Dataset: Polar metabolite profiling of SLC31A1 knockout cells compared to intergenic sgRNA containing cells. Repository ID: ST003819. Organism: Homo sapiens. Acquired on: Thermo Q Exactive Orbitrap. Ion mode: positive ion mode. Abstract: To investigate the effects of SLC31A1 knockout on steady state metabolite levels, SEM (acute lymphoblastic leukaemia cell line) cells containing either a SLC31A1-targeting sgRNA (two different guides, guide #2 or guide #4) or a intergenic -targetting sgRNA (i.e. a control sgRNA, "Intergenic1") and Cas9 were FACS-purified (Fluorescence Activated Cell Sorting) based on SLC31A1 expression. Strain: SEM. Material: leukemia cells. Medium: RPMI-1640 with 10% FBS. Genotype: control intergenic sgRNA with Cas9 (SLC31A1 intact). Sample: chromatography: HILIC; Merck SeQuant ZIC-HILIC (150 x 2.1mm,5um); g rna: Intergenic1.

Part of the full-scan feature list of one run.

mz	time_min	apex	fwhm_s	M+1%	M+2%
221.113	8.71	6.0e6	14	11	-
272.076	8.71	5.9e6	46	-	-
172.060	8.71	5.5e6	28	-	-
274.092	8.71	5.3e6	14	11	-
214.091	8.71	4.6e6	18	-	-
130.050	8.71	4.1e6	25	-	-
206.066	8.71	4.1e6	7	-	-
186.040	8.71	3.8e6	67	9	-
230.066	8.71	3.7e6	13	8	-
322.113	8.71	2.9e6	40	18	-
256.081	8.73	1.2e7	9	13	-
287.087	8.73	2.3e6	10	-	-
140.034	8.77	2.6e6	11	-	-
170.045	8.80	2.1e7	14	8	-
288.107	8.80	2.3e6	28	-	-
120.066	8.82	1.9e7	11	4	-
218.113	8.82	5.5e6	21	-	-
74.060	8.82	2.4e6	10	-	-
156.077	8.84	1.9e7	7	6	-
125.076	8.84	1.0e7	13	-	-
269.113	8.84	2.4e6	13	14	-
165.088	8.86	3.9e7	14	-	-
132.066	8.88	1.3e8	6	-	-
118.079	8.88	8.9e6	8	-	-
86.060	8.88	4.9e6	6	-	-
280.092	8.88	2.6e6	9	13	-
184.073	8.90	4.2e6	11	7	-
124.999	8.90	2.8e6	6	-	-
104.107	8.90	2.3e6	11	-	-
258.110	8.92	5.4e8	11	9	1
132.076	8.92	8.2e7	10	4	1
441.162	8.92	1.9e7	11	19	3
390.060	8.94	4.8e6	21	17	-
94.062	8.96	3.4e6	5	-	-
198.040	8.96	2.7e6	13	11	-
132.066	8.98	2.0e8	8	6	1
86.060	8.98	8.1e6	8	5	-
233.077	8.98	7.4e6	13	7	-
215.066	8.98	2.4e6	15	-	-
90.055	9.00	2.0e7	3	3	-
114.055	9.00	2.5e6	14	-	-
129.066	9.01	5.9e6	10	7	-
90.055	9.03	2.3e7	10	3	-
222.097	9.03	1.9e7	11	9	-
94.062	9.03	8.9e6	8	-	-
200.055	9.03	5.9e6	11	10	-
333.086	9.05	3.7e7	21	11	4
242.066	9.05	3.2e6	13	12	-
160.060	9.05	3.0e6	11	7	-
247.092	9.07	1.9e7	10	9	-
282.118	9.07	1.0e7	23	11	3
192.087	9.07	6.8e6	14	-	-
336.089	9.07	4.4e6	24	10	-
268.102	9.09	1.3e7	15	10	-
250.092	9.09	9.5e6	16	10	3
155.045	9.11	9.5e6	9	6	2
178.071	9.11	9.2e6	10	7	-
252.108	9.11	4.3e6	15	-	-
408.113	9.11	3.0e6	17	21	-
173.056	9.13	3.9e6	11	8	-
170.058	9.15	3.3e7	10	5	-
147.076	9.17	2.2e7	3	-	-
146.092	9.21	1.9e7	10	5	-
348.070	9.21	2.3e6	12	16	-
120.066	9.23	4.8e7	10	4	1
131.053	9.23	1.1e7	5	-	-
171.076	9.23	9.2e6	5	-	-
74.060	9.23	4.4e6	10	-	-
266.087	9.26	5.5e6	13	11	-
332.561	9.26	2.3e6	13	22	-
147.076	9.28	2.9e8	7	6	-
84.044	9.28	2.1e7	7	5	-
664.115	9.28	8.3e6	12	28	5
126.022	9.30	3.4e6	5	-	-
130.050	9.32	3.4e8	13	0	1
131.053	9.32	2.0e7	10	11	12
171.076	9.32	1.6e7	10	8	-
123.055	9.32	2.5e6	15	8	-
84.044	9.34	2.2e7	9	5	-
148.080	9.34	1.7e7	8	2	-
101.071	9.34	7.2e6	13	4	-
148.073	9.34	2.3e6	13	-	-
249.108	9.36	1.7e7	20	10	-
130.054	9.36	2.8e6	8	17	80
147.071	9.36	2.5e6	13	-	-
312.092	9.36	2.5e6	28	13	-
147.081	9.36	2.4e6	9	-	-
133.061	9.42	1.6e7	5	5	-
126.022	9.42	1.4e7	12	2	5
168.029	9.46	2.5e6	13	9	-
104.107	9.49	2.4e7	13	6	-
90.055	9.49	1.8e7	10	3	-
192.087	9.49	1.2e7	23	-	-
268.102	9.49	9.7e6	21	10	-
238.092	9.49	5.1e6	23	10	-
263.087	9.53	6.8e6	10	10	-
222.097	9.55	3.7e6	20	9	-
247.045	9.55	2.4e6	9	13	-
190.071	9.57	1.1e7	10	8	-
118.086	9.57	1.0e7	40	-	-
104.071	9.57	9.0e6	12	5	-
106.050	9.59	1.2e7	15	-	-
298.113	9.59	6.1e6	17	10	-
208.082	9.59	4.4e6	16	9	-
96.044	9.61	3.0e6	13	-	-
144.066	9.63	1.5e7	14	7	-
200.055	9.65	3.7e7	12	9	1
233.077	9.65	5.2e6	10	-	-
182.045	9.65	3.4e6	13	10	-
162.076	9.67	9.5e7	13	7	1
180.087	9.67	2.5e7	13	7	1
120.066	9.67	5.8e6	6	-	-
76.039	9.69	4.0e6	5	-	-
290.098	9.71	3.8e6	9	11	-
252.108	9.71	3.2e6	15	9	-
399.144	9.72	1.2e7	10	19	4
184.063	9.76	7.0e6	13	-	-
130.050	9.78	6.9e7	7	-	-
76.039	9.78	3.5e6	6	-	-
98.984	9.78	2.6e6	6	-	-
184.138	9.80	4.3e6	10	-	-
395.160	9.80	2.6e6	13	18	-
84.044	9.82	1.8e7	5	-	-
427.105	9.82	3.6e6	10	-	-
184.073	9.84	1.7e9	15	6	1
148.060	9.84	1.9e8	11	0	1
262.050	9.84	5.6e7	18	4	4
367.139	9.84	5.3e7	9	11	2
125.000	9.84	1.3e7	14	-	-
149.064	9.84	1.1e7	10	13	-
185.070	9.84	5.6e6	8	-	-
154.074	9.84	4.3e6	10	-	-
171.076	9.84	3.3e6	13	-	-
130.050	9.86	8.7e7	8	5	1
102.055	9.86	1.5e7	11	5	-
98.984	9.86	3.1e6	9	-	-
184.066	9.88	1.1e7	14	-	-
184.008	9.90	4.9e6	9	-	-
184.141	9.92	4.3e6	18	-	-
131.118	9.94	5.4e6	21	7	-
206.055	9.99	8.3e6	26	5	-
136.060	10.01	4.6e7	12	-	-
90.055	10.01	4.4e6	13	5	-
398.081	10.01	3.3e6	14	-	-
508.073	10.03	4.3e6	12	19	11
505.069	10.05	3.5e7	12	18	8
134.045	10.05	3.2e6	10	-	-
328.123	10.07	5.0e6	16	13	-
176.055	10.07	3.0e6	9	9	-
102.055	10.09	4.7e6	5	-	-
428.036	10.09	3.3e6	13	14	-
194.066	10.09	2.5e6	14	-	-
268.102	10.11	3.0e6	17	-	-
220.081	10.13	6.8e6	37	-	-
104.071	10.17	2.6e6	29	-	-
250.092	10.18	8.9e6	12	9	-
192.087	10.18	6.7e6	36	9	-
178.071	10.18	4.6e6	13	5	-
205.082	10.22	1.1e7	10	9	-
222.097	10.22	3.9e6	26	-	-
166.071	10.24	2.7e8	12	6	-
120.066	10.28	1.1e7	20	5	-
118.086	10.28	6.7e6	22	-	-
230.066	10.36	3.5e7	15	10	1
322.113	10.40	2.5e6	29	15	-
318.081	10.43	2.4e6	12	14	-
233.065	10.45	3.9e6	9	10	-
215.055	10.45	3.8e6	12	9	-
208.082	10.55	2.7e6	32	8	-
224.076	10.57	1.0e7	13	7	-
118.086	10.57	6.5e6	10	-	-
248.076	10.57	3.6e6	14	10	-
284.097	10.59	1.6e7	10	10	2
238.092	10.65	1.7e7	21	9	-
266.087	10.65	6.7e6	36	-	-
231.011	10.65	2.9e6	10	10	-
314.108	10.68	1.2e7	17	11	-
169.097	10.74	3.7e6	21	10	-
275.087	10.74	3.0e6	13	10	-
128.034	10.78	7.9e6	12	6	-
254.087	10.84	2.2e7	14	9	2
308.097	10.84	9.2e6	10	11	2
246.061	10.86	4.1e6	13	14	-
272.076	10.88	1.0e7	12	14	1
338.108	10.92	3.0e6	16	-	-
529.971	10.97	3.4e6	14	25	19
368.118	10.97	3.3e6	35	16	-
278.087	10.97	3.1e6	42	12	-
508.003	10.99	2.0e7	13	11	3
617.947	11.01	2.4e6	24	-	-
236.076	11.07	2.2e7	14	9	1
172.060	11.07	2.9e6	14	7	-
261.072	11.07	2.8e6	14	10	-
284.097	11.11	1.5e7	25	9	2
136.062	11.11	4.6e6	36	5	-
314.108	11.13	1.7e7	13	10	-
219.050	11.13	4.7e6	16	10	-
330.103	11.13	4.2e6	10	13	-
335.058	11.15	3.4e6	12	10	-
228.050	11.17	3.2e6	13	11	-
206.066	11.18	1.5e7	15	7	-
210.061	11.20	6.5e6	9	7	-
142.050	11.20	3.4e6	16	-	-
180.050	11.24	4.2e6	10	5	-
231.011	11.24	2.4e6	16	6	-
191.066	11.26	3.3e6	13	7	-
710.219	11.30	3.2e6	33	-	-
709.790	11.38	3.2e6	31	-	-
264.071	11.40	2.0e7	10	10	2
258.061	11.40	3.2e6	14	11	-
134.045	11.40	2.8e6	9	-	-
177.051	11.40	2.5e6	12	-	-
171.113	11.42	4.7e6	98	-	-
251.087	11.42	4.3e6	14	9	-
709.933	11.42	3.9e6	33	-	-
710.076	11.43	4.3e6	33	-	-
305.098	11.45	4.8e6	10	13	-
242.642	11.51	3.3e6	14	27	-
180.087	11.57	2.2e7	10	-	-
260.040	11.65	3.0e6	10	8	-
199.108	11.67	6.2e6	32	10	-
271.056	11.67	3.6e6	10	11	5
126.055	11.67	2.6e6	44	8	-
180.087	11.69	2.8e7	16	7	1
162.076	11.69	2.6e7	49	7	1
118.086	11.69	6.3e6	213	-	-
144.066	11.69	2.4e6	47	7	-
278.087	11.84	3.6e7	10	11	2
239.139	11.97	2.7e6	444	14	-
210.061	12.05	8.8e6	10	6	2
193.034	12.05	4.8e6	12	8	-
175.024	12.05	2.4e6	13	6	-
215.016	12.09	4.4e6	12	7	-
245.027	12.34	3.1e6	10	9	-
250.056	12.34	2.4e6	12	8	-
180.087	12.38	1.3e7	55	-	-
171.113	12.38	4.7e6	14	-	-
155.082	12.44	3.4e6	37	9	-
171.113	12.77	5.0e6	15	10	-
171.113	12.87	5.6e6	19	-	-
104.071	12.91	3.3e6	418	-	-
215.103	13.14	2.9e6	35	10	-
171.113	13.30	4.2e6	9	-	-
185.092	13.43	2.8e6	27	7	-
171.113	13.75	4.5e6	25	-	-
155.127	13.79	5.1e6	19	-	-
137.103	13.81	3.6e6	18	-	-
344.058	13.83	1.5e7	13	12	2
322.076	13.83	1.4e7	12	12	2
171.113	13.83	4.8e6	7	-	-
360.032	13.83	3.0e6	13	18	6
171.113	13.92	4.6e6	8	-	-
245.113	13.94	4.0e6	22	12	-
118.086	14.28	6.2e6	11	-	-
158.092	14.28	2.5e6	21	7	-
175.119	14.30	1.3e8	21	7	-
185.127	14.36	6.0e7	21	0	-
184.124	14.36	2.9e6	21	-	-
113.071	14.53	6.3e6	59	-	-
171.113	14.65	3.9e6	12	-	-
171.113	15.05	4.1e6	17	-	-
171.113	15.33	4.0e6	13	-	-
171.113	15.44	4.1e6	17	-	-
171.113	15.70	4.2e6	7	-	-
171.113	16.08	4.0e6	10	-	-
171.113	16.18	3.9e6	6	-	-
171.113	16.30	4.1e6	19	-	-
171.113	16.88	3.4e6	16	-	-
146.165	17.84	3.8e6	186	-	-
234.077	17.86	3.3e6	156	-	-
128.948	17.96	3.0e6	8	-	-
128.949	18.02	3.4e6	17	-	-
208.938	18.04	6.7e6	23	-	-
128.948	18.04	3.2e6	17	-	-
420.866	18.04	2.3e6	18	-	-
234.918	18.06	1.1e8	21	2	1
274.910	18.06	1.1e8	21	2	2
340.881	18.06	5.9e7	20	4	2
380.874	18.06	3.7e7	18	4	3
570.846	18.06	5.2e6	17	9	5
464.882	18.06	5.1e6	20	6	4
592.802	18.06	5.1e6	17	7	-
654.828	18.06	4.7e6	17	11	-
592.828	18.06	4.3e6	17	-	-
614.809	18.06	3.5e6	16	-	-
698.791	18.06	2.5e6	17	-	-
906.775	18.06	2.2e6	14	14	-
128.953	18.07	4.6e8	23	1	1
446.846	18.07	2.5e7	18	5	3
486.838	18.07	1.4e7	17	5	4
318.900	18.07	1.2e7	21	4	3
552.810	18.07	1.2e7	17	-	-
424.864	18.07	9.8e6	20	5	3
296.918	18.07	6.5e6	21	7	3
486.864	18.07	5.8e6	18	7	-
314.902	18.07	4.9e6	20	3	-
636.791	18.07	3.4e6	16	8	5
358.892	18.07	3.4e6	20	-	-
738.810	18.07	2.7e6	17	19	-
168.946	18.09	3.8e7	23	1	1
508.846	18.09	5.4e6	17	9	4
658.773	18.09	5.0e6	17	10	-
252.928	18.09	5.0e6	23	-	-
530.828	18.09	4.6e6	18	7	-
676.809	18.09	3.8e6	17	8	-
402.882	18.11	1.0e7	20	5	-
632.846	18.11	3.4e6	17	13	-
128.957	18.11	3.0e6	11	-	-
716.828	18.11	2.7e6	18	14	7
548.865	18.13	3.0e6	20	-	-
144.927	18.36	1.7e7	6	-	-
290.884	18.38	3.0e6	12	2	6
250.891	18.40	3.5e6	13	2	8
144.927	18.44	2.1e7	11	1	7
160.901	18.54	1.2e7	16	1	14
176.875	18.60	4.0e6	14	1	21
94.930	18.60	2.8e6	16	-	-
250.051	18.62	4.5e6	44	8	8
171.113	19.25	2.3e6	45	-	-
171.113	19.60	2.5e6	18	-	-
171.113	19.80	2.5e6	11	-	-
212.095	19.96	2.6e7	90	8	5
234.077	19.96	3.0e6	57	8	4
171.113	19.96	2.9e6	9	9	-
